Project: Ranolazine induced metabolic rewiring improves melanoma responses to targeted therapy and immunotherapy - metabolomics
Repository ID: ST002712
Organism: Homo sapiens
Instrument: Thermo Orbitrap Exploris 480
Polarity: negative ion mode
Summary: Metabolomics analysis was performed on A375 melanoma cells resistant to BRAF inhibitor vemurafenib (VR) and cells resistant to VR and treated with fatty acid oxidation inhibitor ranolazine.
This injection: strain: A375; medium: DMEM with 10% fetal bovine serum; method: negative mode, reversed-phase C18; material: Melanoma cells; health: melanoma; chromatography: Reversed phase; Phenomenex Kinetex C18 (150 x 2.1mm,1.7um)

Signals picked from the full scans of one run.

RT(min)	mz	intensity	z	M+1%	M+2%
3.01	98.619	1.5e5	-	-	-
3.02	424.274	8.3e4	-	-	-
3.02	257.103	5.3e4	-	-	-
3.02	118.927	6.8e5	-	-	-
3.02	341.270	1.9e5	1	37	-
3.02	100.934	8.1e4	-	-	-
3.02	337.311	5.2e4	-	-	-
3.03	389.325	2.9e5	-	-	-
3.03	194.049	2.2e5	-	-	-
3.03	389.276	2.0e5	-	-	-
3.03	399.252	1.4e5	-	-	-
3.03	596.348	1.3e5	1	42	-
3.03	733.503	1.0e5	-	-	-
3.03	293.179	9.2e4	-	-	-
3.03	97.328	8.9e4	-	-	-
3.03	187.098	8.6e4	-	-	-
3.03	585.360	7.3e4	-	-	-
3.03	515.282	6.8e4	-	-	-
3.03	273.134	6.7e4	-	-	-
3.03	243.160	6.4e4	-	-	-
3.03	113.024	6.2e4	-	-	-
3.03	279.127	6.2e4	-	-	-
3.03	823.534	6.1e4	-	-	-
3.03	325.079	5.8e4	-	-	-
3.03	389.344	5.3e4	-	-	-
3.03	93.001	8.4e4	-	-	-
3.04	143.991	1.3e5	-	-	-
3.04	160.937	7.1e4	-	-	-
3.04	685.423	1.2e5	-	-	-
3.04	392.318	1.0e5	-	-	-
3.05	106.041	6.1e5	-	-	-
3.05	157.052	3.3e5	-	-	-
3.05	171.067	2.8e5	-	-	-
3.05	669.401	2.8e5	-	-	-
3.05	661.368	1.5e5	-	-	-
3.05	742.334	1.0e5	-	-	-
3.05	185.082	6.0e4	-	-	-
3.05	660.376	2.5e5	-	-	-
3.06	227.398	2.1e5	-	-	-
3.06	126.905	5.6e4	-	-	-
